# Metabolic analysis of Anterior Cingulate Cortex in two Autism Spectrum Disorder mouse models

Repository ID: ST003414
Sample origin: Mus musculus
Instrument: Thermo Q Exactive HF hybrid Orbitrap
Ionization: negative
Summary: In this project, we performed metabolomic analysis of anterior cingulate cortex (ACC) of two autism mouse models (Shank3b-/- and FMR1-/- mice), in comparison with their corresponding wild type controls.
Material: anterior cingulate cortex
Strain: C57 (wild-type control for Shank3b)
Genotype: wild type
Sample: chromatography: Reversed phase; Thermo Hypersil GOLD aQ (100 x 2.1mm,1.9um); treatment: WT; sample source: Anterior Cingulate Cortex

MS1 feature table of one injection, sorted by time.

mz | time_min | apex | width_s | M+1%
885.5603 | 12.24 | 2.8e5 | 7 | -
1126.0403 | 12.24 | 2.3e5 | 6 | -
1055.7265 | 12.24 | 1.9e5 | 3 | -
1121.9790 | 12.24 | 1.6e5 | 7 | 121
888.5033 | 12.24 | 1.6e5 | 6 | -
841.5312 | 12.24 | 1.6e5 | 3 | -
841.0829 | 12.24 | 1.5e5 | 4 | -
936.9214 | 12.24 | 1.3e5 | 3 | -
885.7190 | 12.25 | 3.6e5 | 3 | -
990.1577 | 12.25 | 3.5e5 | 3 | -
1122.0462 | 12.25 | 2.9e5 | 4 | -
882.7234 | 12.25 | 2.9e5 | 5 | -
934.8148 | 12.25 | 2.7e5 | 3 | -
1055.4130 | 12.25 | 2.7e5 | 4 | -
1125.7732 | 12.25 | 2.7e5 | 3 | -
801.1267 | 12.25 | 2.5e5 | 3 | -
986.6313 | 12.25 | 2.5e5 | 3 | -
421.1185 | 12.25 | 2.5e5 | 6 | -
937.9229 | 12.25 | 2.4e5 | 3 | -
993.0942 | 12.25 | 2.3e5 | 5 | -
1052.0450 | 12.25 | 2.3e5 | 4 | -
194.0307 | 12.25 | 2.2e5 | 119 | -
246.0630 | 12.25 | 2.2e5 | 10 | -
1055.4762 | 12.25 | 2.2e5 | 6 | -
888.5569 | 12.25 | 2.2e5 | 4 | -
934.7042 | 12.25 | 2.2e5 | 5 | 44
1202.3332 | 12.25 | 2.2e5 | 4 | -
1299.2036 | 12.25 | 2.0e5 | 3 | -
267.0141 | 12.25 | 2.0e5 | 6 | -
990.8622 | 12.25 | 2.0e5 | 2 | -
1202.4053 | 12.25 | 1.9e5 | 3 | -
838.3848 | 12.25 | 1.9e5 | 1 | -
989.8038 | 12.25 | 1.9e5 | 7 | -
931.5967 | 12.25 | 1.9e5 | 3 | 90
938.3112 | 12.25 | 1.9e5 | 5 | -
175.9516 | 12.25 | 1.9e5 | 27 | -
841.2320 | 12.25 | 1.8e5 | 5 | -
990.2738 | 12.25 | 1.8e5 | 2 | -
938.2544 | 12.25 | 1.7e5 | 6 | -
838.5863 | 12.25 | 1.6e5 | 2 | -
1055.6621 | 12.25 | 1.6e5 | 6 | -
801.2214 | 12.25 | 1.6e5 | 4 | -
1198.1983 | 12.25 | 1.4e5 | 3 | -
935.2607 | 12.25 | 1.4e5 | 3 | -
941.3657 | 12.25 | 1.4e5 | 3 | -
1048.1709 | 12.25 | 1.3e5 | 6 | -
1048.4863 | 12.25 | 1.3e5 | 6 | -
1122.3795 | 12.25 | 1.3e5 | 2 | -
1125.6376 | 12.25 | 1.3e5 | 3 | 128
882.5668 | 12.25 | 1.3e5 | 4 | -
1202.6203 | 12.25 | 1.2e5 | 3 | -
245.0665 | 12.25 | 1.1e5 | 9 | -
1402.8077 | 12.25 | 1.1e5 | 2 | -
216.0389 | 12.25 | 8.4e5 | 13 | -
275.0580 | 12.25 | 4.8e5 | 137 | -
115.8991 | 12.25 | 4.2e5 | 5 | -
885.6676 | 12.25 | 3.9e5 | 5 | -
1055.3494 | 12.25 | 3.7e5 | 6 | -
1051.9824 | 12.25 | 3.6e5 | 4 | -
989.9237 | 12.25 | 3.4e5 | 3 | -
885.7729 | 12.25 | 3.3e5 | 4 | -
1202.2648 | 12.25 | 3.0e5 | 3 | -
115.9252 | 12.25 | 2.9e5 | 12 | -
986.7500 | 12.25 | 2.8e5 | 4 | -
986.6926 | 12.25 | 2.8e5 | 3 | -
133.9241 | 12.25 | 2.6e5 | 9 | -
888.7151 | 12.25 | 2.3e5 | 6 | -
379.2166 | 12.25 | 2.2e5 | 6 | -
989.7456 | 12.25 | 2.2e5 | 4 | 65
888.4499 | 12.25 | 2.2e5 | 4 | -
993.6235 | 12.25 | 2.1e5 | 3 | -
931.8743 | 12.25 | 2.0e5 | 3 | -
195.0269 | 12.25 | 2.0e5 | 135 | -
208.9219 | 12.25 | 2.0e5 | 11 | -
1202.5502 | 12.25 | 1.8e5 | 4 | -
996.6205 | 12.25 | 1.8e5 | 3 | -
247.0592 | 12.25 | 1.7e5 | 10 | -
201.1500 | 12.25 | 1.7e5 | 3 | -
996.7373 | 12.25 | 1.6e5 | 5 | -
1206.5453 | 12.25 | 1.5e5 | 3 | -
311.0213 | 12.25 | 1.5e5 | 8 | -
838.3349 | 12.25 | 1.5e5 | 5 | -
941.1366 | 12.25 | 1.3e5 | 2 | -
1126.2424 | 12.25 | 1.3e5 | 3 | -
883.4033 | 12.25 | 1.3e5 | 3 | -
114.9497 | 12.25 | 1.2e5 | 12 | -
1303.5822 | 12.25 | 1.1e5 | 3 | -
165.0358 | 12.25 | 1.1e5 | 22 | -
130.9294 | 12.25 | 1.1e5 | 10 | -
1130.0375 | 12.25 | 9.8e4 | 4 | -
173.9552 | 12.26 | 3.8e5 | 23 | -
1122.1132 | 12.26 | 2.9e5 | 5 | -
841.3324 | 12.26 | 2.8e5 | 6 | -
937.8659 | 12.26 | 2.7e5 | 4 | -
934.7594 | 12.26 | 2.6e5 | 4 | -
990.0400 | 12.26 | 2.5e5 | 3 | -
993.2700 | 12.26 | 2.5e5 | 5 | -
882.6709 | 12.26 | 2.5e5 | 6 | -
841.3829 | 12.26 | 2.5e5 | 3 | -
1125.8414 | 12.26 | 2.4e5 | 2 | -
1048.3610 | 12.26 | 2.3e5 | 3 | -
882.8815 | 12.26 | 2.2e5 | 3 | -
353.2341 | 12.26 | 2.2e5 | 4 | -
798.6538 | 12.26 | 2.0e5 | 3 | -
801.1732 | 12.26 | 2.0e5 | 3 | -
838.4860 | 12.26 | 1.8e5 | 5 | -
844.0787 | 12.26 | 1.7e5 | 4 | -
801.3163 | 12.26 | 1.7e5 | 4 | -
1048.4208 | 12.26 | 1.7e5 | 4 | -
310.0249 | 12.26 | 1.5e5 | 8 | -
990.2159 | 12.26 | 1.5e5 | 7 | -
1048.2337 | 12.26 | 1.5e5 | 4 | -
801.2690 | 12.26 | 1.4e5 | 3 | -
1206.6109 | 12.26 | 1.4e5 | 6 | -
203.0352 | 12.26 | 1.3e5 | 31 | -
278.9254 | 12.26 | 1.3e5 | 30 | -
1052.3561 | 12.26 | 1.2e5 | 3 | -
221.0323 | 12.26 | 1.2e5 | 7 | -
992.1527 | 12.26 | 1.2e5 | 6 | -
992.0946 | 12.26 | 1.1e5 | 2 | -
116.9333 | 12.26 | 1.1e5 | 3 | -
993.3889 | 12.27 | 4.7e5 | 2 | -
1051.9188 | 12.27 | 4.3e5 | 3 | -
938.1454 | 12.27 | 4.0e5 | 3 | -
989.8624 | 12.27 | 3.8e5 | 4 | -
990.0976 | 12.27 | 3.7e5 | 3 | -
885.5070 | 12.27 | 3.4e5 | 4 | -
1051.7289 | 12.27 | 2.9e5 | 2 | -
1048.2956 | 12.27 | 2.9e5 | 3 | -
1055.6010 | 12.27 | 2.9e5 | 2 | -
885.6134 | 12.27 | 2.9e5 | 4 | -
1055.5388 | 12.27 | 2.8e5 | 4 | -
935.1489 | 12.27 | 2.7e5 | 4 | -
931.7067 | 12.27 | 2.3e5 | 3 | -
841.4827 | 12.27 | 2.3e5 | 5 | -
885.8234 | 12.27 | 2.2e5 | 6 | -
882.6178 | 12.27 | 2.1e5 | 4 | 48
156.9451 | 12.27 | 2.1e5 | 21 | -
935.0930 | 12.27 | 2.0e5 | 4 | -
888.8214 | 12.27 | 1.9e5 | 4 | -
1202.1905 | 12.27 | 1.9e5 | 4 | -
841.2826 | 12.27 | 1.9e5 | 6 | -
1126.1776 | 12.27 | 1.9e5 | 4 | -
841.4328 | 12.27 | 1.9e5 | 4 | -
941.2528 | 12.27 | 1.9e5 | 7 | -
844.2289 | 12.27 | 1.8e5 | 2 | -
996.7955 | 12.27 | 1.8e5 | 4 | -
882.5128 | 12.27 | 1.8e5 | 8 | -
838.5369 | 12.27 | 1.6e5 | 5 | -
931.9874 | 12.27 | 1.4e5 | 5 | -
1206.1878 | 12.27 | 1.4e5 | 4 | -
1118.2504 | 12.27 | 1.3e5 | 7 | -
1054.2893 | 12.27 | 1.3e5 | 7 | -
193.0308 | 12.27 | 1.2e5 | 21 | -
989.0398 | 12.27 | 1.0e5 | 3 | -
989.9809 | 12.27 | 5.4e5 | 2 | -
934.9259 | 12.27 | 3.6e5 | 5 | -
935.0380 | 12.27 | 2.9e5 | 3 | -
931.8188 | 12.27 | 2.4e5 | 5 | -
888.6621 | 12.27 | 2.3e5 | 4 | -
993.4476 | 12.27 | 2.3e5 | 4 | 58
1121.8443 | 12.27 | 2.2e5 | 2 | 130
885.4030 | 12.27 | 2.1e5 | 5 | -
266.0176 | 12.27 | 2.1e5 | 7 | -
992.2128 | 12.27 | 2.1e5 | 3 | -
230.0546 | 12.27 | 2.0e5 | 12 | -
844.1778 | 12.27 | 1.9e5 | 5 | -
1129.5015 | 12.27 | 1.9e5 | 4 | -
938.0894 | 12.27 | 1.8e5 | 8 | -
279.1277 | 12.27 | 1.3e5 | 3 | -
1118.1170 | 12.27 | 1.3e5 | 4 | -
882.4041 | 12.27 | 1.0e5 | 2 | -
934.9813 | 12.28 | 3.2e5 | 4 | -
993.1516 | 12.28 | 2.9e5 | 3 | -
885.8763 | 12.28 | 2.8e5 | 3 | -
1122.2465 | 12.28 | 2.8e5 | 6 | -
993.2103 | 12.28 | 2.5e5 | 4 | -
1202.1209 | 12.28 | 2.5e5 | 2 | -
1206.4754 | 12.28 | 2.1e5 | 4 | -
884.6648 | 12.28 | 2.1e5 | 2 | -
990.3353 | 12.28 | 2.0e5 | 5 | -
1125.7066 | 12.28 | 1.8e5 | 5 | -
1055.1596 | 12.28 | 1.7e5 | 4 | -
996.5622 | 12.28 | 1.7e5 | 5 | -
1055.2873 | 12.28 | 1.6e5 | 6 | -
885.9302 | 12.28 | 1.6e5 | 6 | -
1058.8424 | 12.28 | 1.5e5 | 3 | -
1124.5761 | 12.28 | 1.5e5 | 4 | -
376.2171 | 12.28 | 1.4e5 | 3 | -
1050.9816 | 12.28 | 1.2e5 | 3 | -
888.9270 | 12.28 | 1.2e5 | 4 | -
217.0036 | 12.28 | 5.4e5 | 10 | -
993.3300 | 12.28 | 3.4e5 | 6 | -
938.0334 | 12.28 | 2.3e5 | 5 | -
989.6864 | 12.28 | 1.8e5 | 3 | -
931.6497 | 12.28 | 1.8e5 | 3 | -
990.9206 | 12.28 | 1.5e5 | 4 | -
220.0359 | 12.28 | 1.4e5 | 7 | -
933.7618 | 12.28 | 1.3e5 | 3 | -
290.0701 | 12.28 | 1.3e5 | 15 | -
160.8996 | 12.28 | 1.0e5 | 10 | -
276.0543 | 12.29 | 7.5e5 | 150 | -
297.0479 | 12.29 | 2.6e5 | 4 | -
188.0403 | 12.29 | 1.7e5 | 159 | -
1122.3786 | 12.29 | 1.7e5 | 2 | -
132.0133 | 12.29 | 1.6e5 | 133 | -
933.8148 | 12.29 | 1.5e5 | 4 | -
888.6101 | 12.29 | 1.5e5 | 7 | -
201.9580 | 12.29 | 1.2e5 | 11 | -
192.0349 | 12.29 | 1.0e5 | 144 | -
115.9434 | 12.30 | 3.9e5 | 14 | -
1346.8951 | 12.30 | 2.2e5 | 5 | 81
189.0365 | 12.30 | 1.4e5 | 163 | -
1346.6469 | 12.30 | 1.4e5 | 4 | 134
897.5946 | 12.30 | 1.3e5 | 2 | -
897.7612 | 12.30 | 1.1e5 | 4 | -
1077.7170 | 12.30 | 1.0e5 | 4 | -
234.0429 | 12.30 | 3.8e5 | 171 | -
235.0394 | 12.30 | 3.3e5 | 134 | -
258.9704 | 12.30 | 2.5e5 | 27 | -
176.0203 | 12.30 | 2.3e5 | 180 | -
242.9620 | 12.30 | 2.2e5 | 193 | -
155.0274 | 12.30 | 1.3e5 | 4 | -
126.9304 | 12.30 | 1.3e5 | 34 | -
988.6860 | 12.30 | 1.1e5 | 3 | -
213.1501 | 12.31 | 4.9e5 | 5 | -
115.8975 | 12.31 | 3.3e5 | 8 | -
115.9165 | 12.31 | 2.0e5 | 11 | -
257.9741 | 12.31 | 1.8e5 | 29 | -
172.9572 | 12.31 | 1.0e5 | 7 | -
445.1879 | 12.32 | 6.7e5 | 5 | 24
244.9548 | 12.32 | 1.1e6 | 198 | -
844.1276 | 12.32 | 1.0e5 | 3 | -
243.9586 | 12.33 | 7.9e5 | 204 | -
257.1764 | 12.33 | 1.2e5 | 4 | -
246.9508 | 12.33 | 9.9e4 | 47 | -
169.1239 | 12.34 | 1.8e5 | 5 | -
287.2235 | 12.35 | 3.9e5 | 5 | 19
160.8989 | 12.36 | 1.0e5 | 10 | -
241.1816 | 12.37 | 2.8e5 | 4 | 19
231.9392 | 12.37 | 2.3e5 | 221 | -
329.2342 | 12.38 | 2.6e5 | 8 | 19
228.9465 | 12.38 | 2.6e5 | 222 | -
277.1814 | 12.39 | 2.3e5 | 3 | 25
115.9172 | 12.39 | 1.3e5 | 3 | -
259.1920 | 12.39 | 1.0e5 | 4 | -
285.2078 | 12.39 | 8.3e5 | 7 | 15
327.1644 | 12.39 | 3.9e5 | 10 | 20
466.0917 | 12.40 | 1.2e5 | 4 | 53
219.1396 | 12.41 | 2.5e5 | 4 | -
115.9162 | 12.42 | 1.4e5 | 5 | -
116.9527 | 12.43 | 1.6e5 | 3 | -
215.1658 | 12.45 | 5.2e5 | 3 | 14
473.2196 | 12.45 | 3.9e5 | 4 | 32
323.1544 | 12.45 | 1.3e5 | 4 | -
339.1643 | 12.45 | 6.4e5 | 11 | 20
243.1971 | 12.46 | 2.9e5 | 4 | -
297.2078 | 12.47 | 1.7e5 | 5 | -
227.1659 | 12.49 | 1.7e5 | 4 | -
358.2971 | 12.49 | 7.2e5 | 6 | 20
323.2235 | 12.49 | 4.5e5 | 4 | 21
211.1345 | 12.49 | 1.9e5 | 4 | -
331.2498 | 12.50 | 2.4e5 | 5 | 25
285.1268 | 12.50 | 1.2e5 | 4 | -
351.2185 | 12.51 | 4.4e5 | 6 | -
116.9318 | 12.51 | 1.7e5 | 2 | -
309.2080 | 12.53 | 2.8e5 | 9 | 21
237.9713 | 12.53 | 1.0e5 | 80 | -
1472.9998 | 12.53 | 9.9e4 | 6 | 163
1473.2530 | 12.54 | 1.8e5 | 4 | 96
277.1451 | 12.55 | 6.4e5 | 3 | 15
241.1815 | 12.55 | 2.9e5 | 4 | 17
116.9069 | 12.55 | 1.5e5 | 4 | -
115.9443 | 12.55 | 2.7e5 | 3 | -
315.1974 | 12.55 | 2.0e5 | 4 | 23
333.2080 | 12.55 | 1.9e5 | 5 | 28
285.2078 | 12.56 | 3.9e5 | 19 | -
785.1749 | 12.56 | 1.5e5 | 4 | 51
385.1667 | 12.56 | 1.0e5 | 6 | -
129.0214 | 12.57 | 1.2e5 | 131 | -
255.1972 | 12.57 | 3.3e5 | 5 | 18
115.9270 | 12.57 | 1.2e5 | 5 | -
351.1855 | 12.57 | 1.1e5 | 4 | -
268.1924 | 12.58 | 3.7e5 | 16 | 20
415.2646 | 12.58 | 1.4e5 | 6 | -
373.0456 | 12.58 | 1.1e5 | 4 | -
267.1971 | 12.58 | 2.7e5 | 5 | -
115.8976 | 12.58 | 2.5e5 | 3 | -
115.9163 | 12.59 | 1.4e5 | 5 | -
417.2292 | 12.60 | 1.2e5 | 4 | -
263.1327 | 12.61 | 3.7e5 | 4 | 17
115.9444 | 12.61 | 2.6e5 | 4 | -
240.9689 | 12.62 | 1.0e5 | 67 | -
311.2236 | 12.63 | 7.1e5 | 20 | 20
269.1764 | 12.63 | 1.4e5 | 24 | -
287.2234 | 12.63 | 2.7e5 | 9 | 18
243.1970 | 12.63 | 1.2e5 | 4 | -
115.8975 | 12.64 | 2.6e5 | 6 | -
383.9414 | 12.64 | 1.1e5 | 110 | -
349.2028 | 12.64 | 4.2e5 | 4 | -
297.1174 | 12.64 | 3.8e5 | 3 | 17
390.2408 | 12.64 | 2.4e5 | 4 | 25
277.1814 | 12.66 | 1.6e5 | 4 | -
115.9166 | 12.66 | 1.3e5 | 6 | -
183.1395 | 12.67 | 4.9e5 | 7 | 13
115.9432 | 12.67 | 3.3e5 | 5 | -
447.1355 | 12.67 | 2.0e5 | 4 | -
116.9517 | 12.67 | 1.9e5 | 11 | -
314.7854 | 12.67 | 1.5e5 | 111 | -
331.2498 | 12.67 | 1.2e5 | 4 | -
115.9232 | 12.68 | 2.9e5 | 3 | -
242.8506 | 12.68 | 2.9e5 | 117 | -
177.0166 | 12.68 | 2.1e5 | 183 | -
229.1814 | 12.68 | 1.8e5 | 4 | -
144.9238 | 12.68 | 1.1e5 | 100 | -
459.2056 | 12.69 | 3.8e5 | 4 | 31
118.3053 | 12.69 | 2.8e5 | 5 | -
539.1201 | 12.69 | 1.4e5 | 5 | 39
513.1236 | 12.69 | 1.2e5 | 5 | 45
118.3080 | 12.69 | 1.2e5 | 5 | -
279.1243 | 12.69 | 1.1e5 | 4 | -
639.0460 | 12.69 | 1.0e5 | 4 | 42
583.1275 | 12.69 | 1.0e5 | 6 | -
260.8612 | 12.70 | 3.8e5 | 109 | 28
327.2185 | 12.70 | 1.5e5 | 5 | -
341.1800 | 12.71 | 4.5e5 | 12 | 23
199.8515 | 12.71 | 3.5e5 | 120 | -
115.9441 | 12.71 | 3.3e5 | 8 | -
336.2270 | 12.71 | 1.3e5 | 8 | -
258.8653 | 12.71 | 1.1e5 | 93 | -
214.8599 | 12.71 | 5.6e5 | 117 | -
375.0219 | 12.71 | 1.1e5 | 4 | -
316.9795 | 12.71 | 1.0e5 | 98 | -
111.0204 | 12.71 | 9.9e4 | 105 | -
229.9430 | 12.72 | 8.9e5 | 241 | -
115.8992 | 12.72 | 3.0e5 | 11 | -
116.9063 | 12.72 | 1.7e5 | 6 | -
173.0283 | 12.72 | 1.6e5 | 223 | -
160.8995 | 12.72 | 1.1e5 | 16 | -
335.2235 | 12.72 | 6.1e5 | 8 | -
274.8769 | 12.72 | 2.2e5 | 114 | 32
281.1434 | 12.72 | 1.5e5 | 3 | -
407.2811 | 12.72 | 1.3e5 | 5 | -
370.2606 | 12.73 | 4.9e5 | 8 | 22
314.9397 | 12.75 | 7.6e5 | 4 | 14
241.1815 | 12.75 | 5.2e5 | 4 | 16
115.9233 | 12.75 | 3.1e5 | 2 | -
116.9312 | 12.75 | 1.9e5 | 3 | -
325.2391 | 12.75 | 1.3e5 | 4 | -
318.9336 | 12.76 | 2.3e5 | 4 | -
255.1972 | 12.76 | 2.0e5 | 5 | -
243.1972 | 12.76 | 1.8e5 | 4 | -
116.9518 | 12.76 | 1.7e5 | 5 | -
879.7013 | 12.76 | 1.2e5 | 5 | -
115.8975 | 12.77 | 2.7e5 | 2 | -
202.9495 | 12.77 | 1.7e5 | 341 | -
333.2081 | 12.77 | 1.6e5 | 5 | -
330.9346 | 12.77 | 1.5e5 | 3 | -
879.9875 | 12.77 | 1.3e5 | 4 | -
415.2648 | 12.77 | 1.2e5 | 6 | -
332.9316 | 12.77 | 1.2e5 | 4 | -
879.5580 | 12.77 | 1.1e5 | 4 | -
350.8976 | 12.78 | 7.6e5 | 4 | 15
348.9006 | 12.78 | 5.8e5 | 4 | 19
306.9079 | 12.78 | 1.6e5 | 4 | -
879.8445 | 12.78 | 1.5e5 | 2 | -
304.9109 | 12.78 | 1.2e5 | 4 | -
329.2343 | 12.79 | 2.1e5 | 7 | -
315.2548 | 12.79 | 1.7e5 | 4 | -
115.9241 | 12.79 | 3.5e5 | 3 | -
261.1865 | 12.79 | 2.9e5 | 4 | 19
116.9323 | 12.79 | 2.1e5 | 4 | -
215.1658 | 12.80 | 5.4e5 | 3 | 15
301.2393 | 12.80 | 1.5e5 | 4 | -
259.0495 | 12.80 | 1.5e5 | 137 | -
259.8649 | 12.80 | 1.2e5 | 86 | -
116.9067 | 12.81 | 1.5e5 | 9 | -
249.1865 | 12.81 | 1.4e5 | 5 | -
177.0560 | 12.81 | 5.0e5 | 198 | -
319.0652 | 12.81 | 2.2e5 | 158 | -
115.9163 | 12.82 | 1.5e5 | 12 | -
303.1974 | 12.83 | 1.2e5 | 6 | -
374.2923 | 12.83 | 1.0e5 | 6 | -
267.1972 | 12.83 | 3.2e5 | 5 | 21
353.1801 | 12.84 | 5.8e5 | 10 | 21
375.2187 | 12.85 | 1.5e5 | 5 | -
227.1659 | 12.85 | 3.7e5 | 4 | 14
359.2235 | 12.87 | 3.4e5 | 5 | 26
357.2460 | 12.87 | 1.6e5 | 3 | -
335.2235 | 12.88 | 1.0e6 | 5 | 22
311.2237 | 12.88 | 8.9e5 | 8 | 22
183.1395 | 12.88 | 1.5e5 | 4 | -
325.1695 | 12.88 | 1.0e5 | 4 | -
116.9052 | 12.89 | 1.4e5 | 7 | -
473.2199 | 12.90 | 6.0e5 | 5 | 29
308.2240 | 12.90 | 1.2e5 | 21 | -
327.1644 | 12.90 | 1.4e5 | 4 | -
115.9431 | 12.91 | 2.8e5 | 4 | -
116.9517 | 12.91 | 1.6e5 | 9 | -
278.0499 | 12.92 | 2.1e5 | 94 | -
